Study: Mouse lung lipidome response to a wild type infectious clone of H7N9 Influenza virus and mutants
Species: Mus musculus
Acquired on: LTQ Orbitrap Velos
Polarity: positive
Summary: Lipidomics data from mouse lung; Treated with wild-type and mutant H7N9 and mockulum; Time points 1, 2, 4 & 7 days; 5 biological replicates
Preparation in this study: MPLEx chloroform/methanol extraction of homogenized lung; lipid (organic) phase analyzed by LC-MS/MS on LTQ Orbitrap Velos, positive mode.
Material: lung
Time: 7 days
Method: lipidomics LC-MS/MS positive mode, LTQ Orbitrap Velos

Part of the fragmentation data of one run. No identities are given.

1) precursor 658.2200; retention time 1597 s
m/z | 207.0943 | 208.0348 | 208.9677 | 223.0576 | 224.0269 | 224.9994 | 355.0516 | 356.0699 | 357.0854 | 371.0781 | 372.0964 | 373.0955 | 391.1482 | 445.1037 | 446.1522 | 447.1088 | 595.1850
INTENSITY | 8 | 4 | 5 | 22 | 11 | 13 | 20 | 17 | 34 | 55 | 38 | 100 | 5 | 11 | 13 | 46 | 34

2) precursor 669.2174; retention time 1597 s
m/z | 195.0443 | 393.3410 | 465.4725 | 484.4532 | 507.3219 | 519.5856 | 571.4928 | 581.6217 | 582.5208 | 587.3495 | 593.2842 | 605.5875 | 606.5159 | 609.3017 | 610.4028 | 611.4642 | 612.6213 | 613.4066 | 623.9257 | 624.6549 | 650.5245 | 651.5163
INTENSITY | 16 | 13 | 14 | 24 | 15 | 13 | 72 | 12 | 12 | 13 | 19 | 14 | 20 | 27 | 18 | 21 | 12 | 100 | 16 | 23 | 35 | 51

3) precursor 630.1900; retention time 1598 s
m/z | 206.9568 | 223.0322 | 224.0051 | 224.9438 | 341.2495 | 342.3274 | 345.3386 | 353.2491 | 357.2056 | 371.1009 | 372.1750 | 373.1640 | 392.3170 | 445.1945 | 447.1123 | 567.4039 | 587.2975 | 594.4216 | 595.1519 | 611.5858 | 612.4861 | 613.4167
INTENSITY | 13 | 24 | 14 | 16 | 22 | 15 | 10 | 12 | 14 | 61 | 36 | 100 | 25 | 24 | 53 | 16 | 10 | 17 | 68 | 17 | 43 | 35

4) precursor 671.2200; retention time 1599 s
m/z | 307.2272 | 308.2320 | 341.3086 | 385.1021 | 414.3102 | 506.0947 | 530.5091 | 541.4077 | 551.6191 | 572.5675 | 573.5630 | 583.4864 | 607.5604 | 608.5509 | 611.5150 | 612.9445 | 613.8574 | 625.6369 | 626.6260 | 652.6638 | 653.4918 | 654.3151
INTENSITY | 22 | 14 | 15 | 17 | 14 | 20 | 25 | 13 | 20 | 27 | 60 | 9 | 17 | 13 | 15 | 16 | 39 | 17 | 12 | 53 | 100 | 29

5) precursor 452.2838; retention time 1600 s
m/z | 279.2486 | 389.1810 | 392.1752 | 395.2713 | 406.4007 | 407.2878 | 416.3336 | 433.7341 | 434.4211 | 435.4279 | 443.8898
INTENSITY | 5 | 17 | 6 | 4 | 7 | 100 | 9 | 7 | 49 | 22 | 4

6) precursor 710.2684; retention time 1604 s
m/z | 185.1373 | 331.2074 | 371.1210 | 437.3482 | 466.3973 | 525.4307 | 569.4424 | 570.5646 | 598.9299 | 612.6107 | 623.4272 | 636.4037 | 637.6473 | 647.7526 | 650.4003 | 665.6085 | 666.8130 | 667.5425 | 679.9071 | 691.7811 | 692.5410 | 693.3524
INTENSITY | 13 | 11 | 13 | 13 | 12 | 29 | 27 | 12 | 16 | 15 | 24 | 15 | 15 | 46 | 11 | 80 | 18 | 11 | 17 | 16 | 100 | 23

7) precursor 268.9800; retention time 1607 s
m/z | 123.1291 | 161.1588 | 187.1744 | 213.2567 | 223.1741 | 233.2379 | 251.2099 | 252.1602
INTENSITY | 6 | 5 | 6 | 15 | 6 | 20 | 100 | 6

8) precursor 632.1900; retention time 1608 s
m/z | 225.0622 | 342.1511 | 358.1189 | 372.2431 | 373.0432 | 374.0902 | 375.0948 | 392.2958 | 469.4219 | 491.4081 | 533.4294 | 545.4165 | 560.6945 | 569.4292 | 572.3791 | 574.4182 | 587.4555 | 588.3815 | 597.1490 | 613.5593 | 614.4658 | 615.4022
INTENSITY | 20 | 14 | 14 | 25 | 58 | 22 | 27 | 45 | 24 | 65 | 23 | 21 | 15 | 15 | 33 | 31 | 26 | 24 | 54 | 89 | 100 | 38

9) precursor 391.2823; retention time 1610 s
m/z | 71.0849 | 113.0775 | 141.0102 | 148.9613 | 166.9931 | 233.0598 | 251.2136 | 261.0145 | 279.1245 | 289.0112 | 373.2963
INTENSITY | 19 | 52 | 10 | 100 | 20 | 24 | 5 | 54 | 100 | 6 | 8

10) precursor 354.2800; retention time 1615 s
m/z | 103.0692 | 175.0511 | 266.9895 | 309.1873 | 336.3853 | 337.2440
INTENSITY | 100 | 77 | 32 | 6 | 14 | 38

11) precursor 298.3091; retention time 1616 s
m/z | 169.0876 | 186.1384 | 235.2043 | 238.2579 | 239.2451 | 240.1896 | 252.2871 | 253.0879 | 254.0326 | 256.1255 | 257.0437 | 262.2041 | 263.2303 | 280.2142 | 281.1654 | 282.0457
INTENSITY | 4 | 4 | 4 | 9 | 8 | 6 | 8 | 51 | 5 | 6 | 5 | 5 | 12 | 100 | 44 | 15

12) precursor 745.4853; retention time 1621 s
m/z | 184.0720 | 185.0758 | 219.1722 | 232.0116 | 461.2006 | 723.7949
INTENSITY | 100 | 7 | 18 | 4 | 10 | 4

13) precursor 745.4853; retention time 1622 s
m/z | 184.0920 | 203.1574 | 219.1187 | 560.2693 | 604.6064 | 647.5757 | 672.4950 | 686.5425 | 726.8527 | 727.7612 | 728.4974
INTENSITY | 7 | 6 | 100 | 4 | 10 | 7 | 14 | 7 | 4 | 18 | 48

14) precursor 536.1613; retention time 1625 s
m/z | 147.0649 | 149.0440 | 167.0544 | 221.0828 | 223.0622 | 239.0933 | 281.0495 | 299.0601 | 326.9634 | 341.0158 | 344.9741 | 359.0265 | 415.0342
INTENSITY | 4 | 53 | 12 | 11 | 10 | 6 | 74 | 100 | 5 | 10 | 23 | 16 | 45

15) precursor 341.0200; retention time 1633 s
m/z | 109.1167 | 111.1360 | 123.0826 | 137.0694 | 151.0965 | 209.1503 | 249.2428 | 267.2399 | 280.3372 | 281.2391 | 285.3035 | 295.1547 | 296.0746 | 296.9411 | 298.3602 | 299.2082 | 305.2540 | 322.2844 | 323.1973 | 324.1862 | 325.1523 | 326.0355
INTENSITY | 27 | 18 | 18 | 17 | 11 | 9 | 19 | 35 | 15 | 51 | 80 | 13 | 15 | 9 | 11 | 58 | 9 | 32 | 100 | 21 | 15 | 10

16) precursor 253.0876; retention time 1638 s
m/z | 125.1368 | 127.1319 | 165.1313 | 169.0812 | 175.1197 | 177.2170 | 193.2295 | 195.0678 | 197.1700 | 207.2111 | 210.9968 | 217.2223 | 225.1967 | 235.1657 | 236.0658
INTENSITY | 5 | 4 | 5 | 8 | 5 | 7 | 16 | 55 | 11 | 13 | 69 | 21 | 7 | 100 | 6

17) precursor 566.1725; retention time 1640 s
m/z | 281.1069 | 297.1054 | 299.0470 | 371.1070 | 372.1089 | 381.3258 | 425.3363 | 461.3680 | 468.4616 | 479.4539 | 481.2342 | 492.3600 | 503.5422 | 506.0667 | 507.3657 | 508.3040 | 519.9479 | 521.3108 | 530.5616 | 547.7340 | 548.5836 | 549.5671
INTENSITY | 13 | 16 | 19 | 13 | 36 | 8 | 12 | 24 | 17 | 11 | 10 | 9 | 39 | 14 | 8 | 10 | 10 | 100 | 17 | 34 | 47 | 23

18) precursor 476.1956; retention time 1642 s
m/z | 221.0644 | 295.1410 | 369.1051 | 413.3325 | 431.2881 | 443.2098 | 458.3659 | 459.1890
INTENSITY | 8 | 5 | 27 | 4 | 6 | 9 | 23 | 100

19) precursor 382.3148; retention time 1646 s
m/z | 103.0537 | 175.0306 | 323.1827 | 337.2549 | 347.2133 | 364.2969 | 365.3166
INTENSITY | 100 | 62 | 6 | 34 | 6 | 40 | 9

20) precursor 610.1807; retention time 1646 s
m/z | 149.0440 | 167.0543 | 221.0828 | 239.0934 | 281.0495 | 285.0080 | 299.0600 | 344.9739 | 355.0677 | 400.9819 | 415.0343 | 418.9937
INTENSITY | 16 | 4 | 28 | 13 | 14 | 30 | 18 | 4 | 100 | 11 | 9 | 6

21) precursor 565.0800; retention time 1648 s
m/z | 194.9644 | 235.1203 | 371.0437 | 393.4629 | 435.3209 | 466.3527 | 477.1465 | 493.4565 | 504.7918 | 505.5485 | 507.2434 | 519.5077 | 520.4812 | 521.2346 | 546.5424 | 547.4905 | 548.4250
INTENSITY | 5 | 4 | 100 | 4 | 6 | 4 | 5 | 4 | 5 | 10 | 6 | 5 | 11 | 6 | 27 | 42 | 9

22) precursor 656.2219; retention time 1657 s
m/z | 206.9855 | 223.0581 | 267.0816 | 297.0623 | 341.3215 | 355.0225 | 371.0812 | 389.1396 | 392.3669 | 428.9567 | 445.1143 | 515.7063 | 575.5823 | 593.2264 | 600.3535 | 611.4431 | 638.4581 | 639.5535
INTENSITY | 7 | 27 | 5 | 6 | 5 | 45 | 100 | 4 | 7 | 5 | 44 | 6 | 5 | 30 | 5 | 8 | 21 | 7

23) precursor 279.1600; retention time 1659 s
m/z | 148.9841 | 167.0548 | 205.0258 | 219.1735 | 221.2282 | 223.1800 | 233.2823 | 243.2353 | 261.1964 | 262.1204
INTENSITY | 32 | 26 | 100 | 7 | 7 | 5 | 5 | 14 | 44 | 5

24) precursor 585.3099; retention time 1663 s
m/z | 193.2246 | 194.9363 | 300.9747 | 311.2976 | 374.0880 | 413.2551 | 453.3726 | 455.3246 | 487.3971 | 494.4779 | 504.5433 | 509.2468 | 521.6000 | 522.5264 | 523.4520 | 525.5535 | 527.4315 | 528.2576 | 539.6782 | 540.4772 | 567.4283 | 568.5377
INTENSITY | 17 | 100 | 15 | 31 | 14 | 30 | 22 | 16 | 33 | 16 | 27 | 24 | 19 | 52 | 16 | 16 | 75 | 15 | 18 | 50 | 83 | 18

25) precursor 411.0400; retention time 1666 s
m/z | 217.0166 | 327.0748 | 329.2407
INTENSITY | 100 | 6 | 26

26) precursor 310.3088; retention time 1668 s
m/z | 97.1287 | 100.1287 | 123.1039 | 135.1792 | 154.0889 | 161.0831 | 192.1564 | 222.1218 | 234.1878 | 236.1597 | 237.2310 | 247.2925 | 250.1432 | 251.0898 | 264.1643 | 265.1749 | 266.1049 | 269.0593 | 274.2118 | 275.2906 | 292.1480 | 293.2323
INTENSITY | 7 | 5 | 6 | 4 | 4 | 6 | 4 | 12 | 4 | 11 | 6 | 7 | 10 | 6 | 14 | 29 | 4 | 6 | 11 | 20 | 100 | 73

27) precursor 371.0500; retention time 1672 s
m/z | 129.0141 | 147.0633 | 194.9946 | 241.1566 | 259.1558 | 282.9775 | 295.0126 | 311.1918 | 312.3010 | 325.2398 | 329.0169 | 353.1913 | 355.0766 | 355.8602
INTENSITY | 9 | 6 | 29 | 10 | 27 | 5 | 11 | 52 | 13 | 7 | 100 | 21 | 54 | 5

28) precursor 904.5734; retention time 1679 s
m/z | 428.6822 | 603.4926 | 620.0793 | 680.4921 | 686.3655 | 714.6165 | 719.6769 | 746.4358 | 800.6078 | 810.6715 | 817.5916 | 818.6061 | 819.5819 | 841.6685 | 845.7285 | 854.5905 | 856.5421 | 860.7684 | 868.4929 | 872.6011 | 886.7313 | 887.8313
INTENSITY | 14 | 13 | 21 | 12 | 11 | 12 | 17 | 13 | 40 | 12 | 100 | 18 | 15 | 16 | 55 | 23 | 29 | 13 | 24 | 51 | 87 | 56

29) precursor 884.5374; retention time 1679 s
m/z | 184.0722 | 465.2316 | 513.2317 | 797.5007
INTENSITY | 61 | 7 | 13 | 100

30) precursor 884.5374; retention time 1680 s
m/z | 624.4181 | 699.6848 | 797.6284 | 798.6031 | 834.6763 | 852.7081 | 866.7013
INTENSITY | 5 | 20 | 100 | 5 | 6 | 10 | 23

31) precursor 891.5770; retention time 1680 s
m/z | 120.9655 | 184.0722 | 185.0761 | 219.1732 | 385.2717 | 386.2753 | 387.2772 | 407.2533 | 408.2572 | 409.2608 | 505.2238 | 506.2323 | 507.2361
INTENSITY | 9 | 100 | 12 | 11 | 11 | 13 | 8 | 11 | 17 | 7 | 5 | 11 | 5

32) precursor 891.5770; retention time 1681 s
m/z | 184.0745 | 219.2662 | 408.2936 | 505.2991 | 506.2692 | 507.3264 | 524.4093 | 525.4825 | 607.3571 | 622.5986 | 623.4995 | 652.6029 | 653.4924 | 661.6938 | 666.7229 | 667.6497 | 706.7065 | 770.7189 | 804.6351 | 837.6481 | 861.7645 | 873.7343
INTENSITY | 12 | 12 | 12 | 64 | 100 | 61 | 16 | 17 | 8 | 9 | 25 | 18 | 42 | 7 | 11 | 13 | 22 | 11 | 8 | 12 | 14 | 84

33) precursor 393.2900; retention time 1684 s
m/z | 113.0448 | 114.1236 | 115.1153 | 123.0976 | 148.9668 | 149.9392 | 150.9581 | 154.9957 | 167.0300 | 167.9470 | 168.9575 | 239.2332 | 261.2247 | 262.1212 | 263.0997 | 279.2061 | 280.1325 | 281.0991 | 305.1431 | 335.2101 | 348.1903 | 375.2601
INTENSITY | 34 | 26 | 5 | 4 | 70 | 67 | 46 | 20 | 15 | 15 | 11 | 5 | 10 | 12 | 19 | 21 | 66 | 100 | 4 | 7 | 6 | 43

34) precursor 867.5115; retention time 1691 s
m/z | 382.9414 | 385.3326 | 465.3821 | 483.3609 | 583.2129 | 621.4968 | 650.4482 | 682.7122 | 695.5110 | 713.7310 | 769.5721 | 780.6536 | 782.6698 | 807.7196 | 808.5844 | 809.6528 | 822.6232 | 824.7871 | 831.7677 | 835.6570 | 849.5378 | 850.4279
INTENSITY | 7 | 100 | 10 | 8 | 11 | 9 | 10 | 96 | 39 | 7 | 16 | 11 | 25 | 9 | 15 | 8 | 8 | 8 | 6 | 13 | 96 | 12

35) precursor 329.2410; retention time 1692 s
m/z | 98.9836 | 116.9674 | 183.0616 | 195.0347 | 255.1178 | 268.2617 | 329.2411
INTENSITY | 100 | 12 | 4 | 19 | 5 | 21 | 86

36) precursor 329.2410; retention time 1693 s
m/z | 174.9693 | 177.0237 | 183.1211 | 195.1361 | 250.9510 | 252.9883 | 255.1900 | 268.2955 | 269.2141 | 284.1939 | 293.2780 | 310.3309 | 311.1822 | 312.3027
INTENSITY | 10 | 5 | 5 | 6 | 41 | 100 | 8 | 21 | 8 | 12 | 4 | 5 | 38 | 9

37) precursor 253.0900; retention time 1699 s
m/z | 123.0886 | 149.1336 | 165.2133 | 169.1667 | 175.2132 | 193.0645 | 195.0623 | 197.1745 | 207.2381 | 211.0081 | 217.1440 | 225.1526 | 235.1695
INTENSITY | 8 | 5 | 6 | 6 | 5 | 21 | 54 | 9 | 13 | 80 | 16 | 4 | 100

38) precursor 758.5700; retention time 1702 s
m/z | 183.9801 | 281.0288 | 341.0946 | 355.1144 | 429.0352 | 503.0705 | 504.1641 | 573.5460 | 575.6194 | 617.5697 | 698.5980 | 699.5844 | 740.6216 | 741.6910
INTENSITY | 100 | 35 | 4 | 10 | 22 | 33 | 5 | 5 | 4 | 4 | 5 | 20 | 20 | 5

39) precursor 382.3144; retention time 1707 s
m/z | 103.0525 | 175.0577 | 323.2254 | 337.2848 | 341.2346 | 346.3213 | 364.2938 | 365.2634
INTENSITY | 100 | 53 | 31 | 33 | 13 | 9 | 35 | 10

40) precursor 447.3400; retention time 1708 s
m/z | 85.0649 | 99.1184 | 141.0555 | 289.0760 | 307.1699 | 335.1523 | 343.1055 | 387.2444 | 402.3268 | 411.4005 | 429.4237 | 430.4632 | 431.0889
INTENSITY | 19 | 14 | 59 | 100 | 29 | 5 | 7 | 6 | 18 | 7 | 32 | 13 | 83

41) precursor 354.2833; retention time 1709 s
m/z | 103.0590 | 175.0376 | 309.2573 | 336.2294 | 337.2401
INTENSITY | 100 | 73 | 6 | 9 | 36

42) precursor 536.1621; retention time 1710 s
m/z | 147.0648 | 149.0441 | 167.0544 | 221.0830 | 223.0621 | 239.0936 | 281.0497 | 299.0602 | 326.9636 | 341.0161 | 344.9744 | 359.0266 | 415.0344
INTENSITY | 4 | 56 | 12 | 12 | 10 | 7 | 77 | 100 | 6 | 10 | 23 | 14 | 46

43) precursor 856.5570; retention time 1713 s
m/z | 183.9940 | 305.9470 | 572.3445 | 671.5590 | 769.5155 | 770.5321 | 797.6458 | 820.6981 | 838.5781
INTENSITY | 10 | 8 | 5 | 28 | 100 | 7 | 5 | 8 | 84

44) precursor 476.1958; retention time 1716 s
m/z | 221.0381 | 295.1561 | 369.1222 | 413.3607 | 420.2148 | 431.2037 | 443.0845 | 457.4513 | 458.5114 | 459.2122
INTENSITY | 9 | 6 | 29 | 9 | 5 | 8 | 8 | 6 | 33 | 100

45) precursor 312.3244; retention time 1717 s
m/z | 109.1502 | 123.0389 | 151.0365 | 179.0808 | 180.0664 | 183.1172 | 184.1786 | 220.1642 | 226.2705 | 234.1471 | 239.1346 | 252.1428 | 253.1599 | 255.3117 | 256.2613 | 266.2719 | 267.1458 | 270.0851 | 276.2610 | 277.1474 | 294.2363 | 295.1686
INTENSITY | 4 | 5 | 5 | 7 | 7 | 9 | 4 | 5 | 5 | 11 | 9 | 10 | 7 | 11 | 8 | 5 | 33 | 6 | 20 | 4 | 100 | 30

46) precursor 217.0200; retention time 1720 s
m/z | 121.1446 | 129.1349 | 147.1097 | 155.1088 | 157.1629 | 158.1973 | 161.1165 | 173.0523 | 176.0681 | 181.9113 | 185.1935 | 189.2307 | 199.1441 | 200.1441
INTENSITY | 5 | 9 | 9 | 60 | 95 | 8 | 4 | 55 | 65 | 6 | 6 | 10 | 100 | 6

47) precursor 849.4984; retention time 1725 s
m/z | 311.2360 | 341.3311 | 342.3953 | 350.2001 | 385.3110 | 439.4002 | 440.3058 | 465.3730 | 477.4598 | 478.4429 | 482.3548 | 567.2725 | 568.3500 | 611.5167 | 654.6113 | 664.6523 | 695.4966 | 775.6322 | 786.4957 | 790.5415 | 831.5721 | 832.6169
INTENSITY | 14 | 34 | 38 | 19 | 91 | 29 | 31 | 12 | 17 | 23 | 10 | 12 | 47 | 10 | 10 | 19 | 10 | 11 | 30 | 11 | 100 | 11

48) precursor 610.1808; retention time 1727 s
m/z | 149.0441 | 184.0718 | 221.0831 | 239.0935 | 266.9975 | 281.0498 | 285.0082 | 299.0602 | 344.9747 | 355.0680 | 400.9829 | 415.0351 | 418.9933
INTENSITY | 21 | 4 | 31 | 15 | 6 | 17 | 41 | 22 | 6 | 100 | 13 | 9 | 10

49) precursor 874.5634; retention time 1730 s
m/z | 184.1309 | 524.6262 | 590.3634 | 688.6281 | 689.7090 | 690.5345 | 730.7374 | 733.6643 | 756.6086 | 770.7068 | 776.7559 | 787.6068 | 800.6375 | 814.8167 | 815.7723 | 816.8114 | 824.7572 | 831.5289 | 838.7024 | 842.7167 | 855.8571 | 856.7434
INTENSITY | 6 | 9 | 13 | 7 | 100 | 6 | 4 | 6 | 6 | 7 | 5 | 39 | 16 | 9 | 12 | 11 | 10 | 8 | 8 | 10 | 6 | 67

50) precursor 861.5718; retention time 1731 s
m/z | 107.0487 | 120.9647 | 163.1108 | 184.0723 | 185.0750 | 207.9968 | 213.0895 | 215.7746 | 219.1728 | 380.1786 | 486.2201 | 498.2201 | 592.2610 | 676.5303 | 678.4770 | 680.8354 | 774.4960 | 861.5771
INTENSITY | 35 | 6 | 84 | 36 | 8 | 43 | 13 | 4 | 100 | 11 | 26 | 20 | 26 | 11 | 6 | 4 | 7 | 17

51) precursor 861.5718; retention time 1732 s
m/z | 219.1739 | 486.2545 | 498.3268 | 524.3062 | 591.2471 | 592.2889 | 648.3242 | 676.6394 | 770.6110 | 774.6266 | 787.6355 | 843.6340
INTENSITY | 9 | 4 | 11 | 13 | 6 | 100 | 21 | 17 | 6 | 8 | 14 | 21

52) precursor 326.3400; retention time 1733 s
m/z | 163.1223 | 175.0166 | 183.1456 | 251.0660 | 263.2802 | 266.2914 | 267.2989 | 268.3141 | 281.3012 | 282.2596 | 284.2882 | 285.2075 | 294.3389 | 298.3287 | 308.2827 | 309.2746
INTENSITY | 10 | 12 | 8 | 100 | 7 | 7 | 6 | 5 | 33 | 6 | 13 | 4 | 8 | 5 | 76 | 22

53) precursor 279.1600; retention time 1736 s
m/z | 149.0322 | 167.0783 | 205.0400 | 261.2024
INTENSITY | 28 | 14 | 100 | 25

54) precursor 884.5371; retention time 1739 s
m/z | 140.9787 | 184.0722 | 190.1807 | 259.9767 | 325.7077 | 329.7447 | 436.9227 | 477.3924 | 500.8955 | 513.2305 | 519.8271 | 536.3738 | 591.6733 | 600.8688 | 620.4224 | 631.6982 | 692.8932 | 797.5020
INTENSITY | 6 | 45 | 5 | 6 | 6 | 6 | 7 | 6 | 7 | 17 | 7 | 6 | 7 | 5 | 6 | 6 | 6 | 100

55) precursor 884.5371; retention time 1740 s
m/z | 699.7101 | 797.6362 | 827.8245 | 848.7986 | 852.6932 | 866.6115 | 867.7722
INTENSITY | 22 | 100 | 4 | 8 | 4 | 30 | 5

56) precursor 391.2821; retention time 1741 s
m/z | 71.0738 | 113.0635 | 148.9504 | 166.9468 | 232.9792 | 260.9833 | 279.0671 | 373.2605
INTENSITY | 14 | 38 | 100 | 23 | 5 | 28 | 100 | 4

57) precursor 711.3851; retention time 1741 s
m/z | 526.5062 | 587.5809 | 613.6733 | 648.8792 | 650.9504 | 653.3715 | 692.4999 | 693.5967 | 694.4827
INTENSITY | 6 | 4 | 5 | 5 | 5 | 100 | 5 | 12 | 4

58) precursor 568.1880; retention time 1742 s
m/z | 371.0991 | 505.4820 | 518.5208 | 519.1712 | 523.4550 | 550.4159
INTENSITY | 42 | 8 | 6 | 100 | 16 | 7

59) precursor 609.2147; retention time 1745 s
m/z | 184.1507 | 311.2605 | 397.1866 | 505.5541 | 511.4829 | 527.3679 | 535.4578 | 545.5837 | 546.7705 | 549.3326 | 550.8232 | 551.4354 | 553.4196 | 563.6503 | 564.4847 | 566.4893 | 573.4972 | 577.5256 | 590.5439 | 591.4761 | 592.5911 | 597.7881
INTENSITY | 15 | 14 | 12 | 13 | 18 | 12 | 14 | 20 | 14 | 40 | 20 | 16 | 37 | 43 | 28 | 13 | 17 | 16 | 28 | 100 | 20 | 13

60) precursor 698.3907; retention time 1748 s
m/z | 221.0617 | 227.2874 | 251.1069 | 295.1485 | 313.3470 | 335.3447 | 443.2414 | 521.5540 | 557.6180 | 574.6333 | 578.6796 | 581.4466 | 589.6609 | 600.5499 | 617.7088 | 635.5566 | 638.0583 | 640.6613 | 653.3818 | 654.3911 | 680.6205 | 681.5980
INTENSITY | 6 | 8 | 6 | 9 | 14 | 7 | 8 | 7 | 100 | 26 | 9 | 7 | 9 | 37 | 13 | 30 | 13 | 10 | 55 | 11 | 98 | 19

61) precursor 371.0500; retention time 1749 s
m/z | 116.9675 | 195.0349 | 268.9485 | 285.0083 | 310.9955 | 329.0058 | 355.0681
INTENSITY | 21 | 100 | 9 | 14 | 7 | 6 | 8

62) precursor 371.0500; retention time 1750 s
m/z | 195.0262 | 259.1707 | 311.1754 | 329.0365 | 353.0195 | 355.1038
INTENSITY | 4 | 13 | 5 | 19 | 5 | 100

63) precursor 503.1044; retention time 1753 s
m/z | 147.0648 | 149.0441 | 167.0545 | 221.0831 | 239.0934 | 281.0497 | 299.0602 | 326.9638 | 341.0161 | 344.9746 | 359.0267 | 415.0346
INTENSITY | 6 | 100 | 22 | 20 | 10 | 59 | 71 | 12 | 12 | 47 | 17 | 28
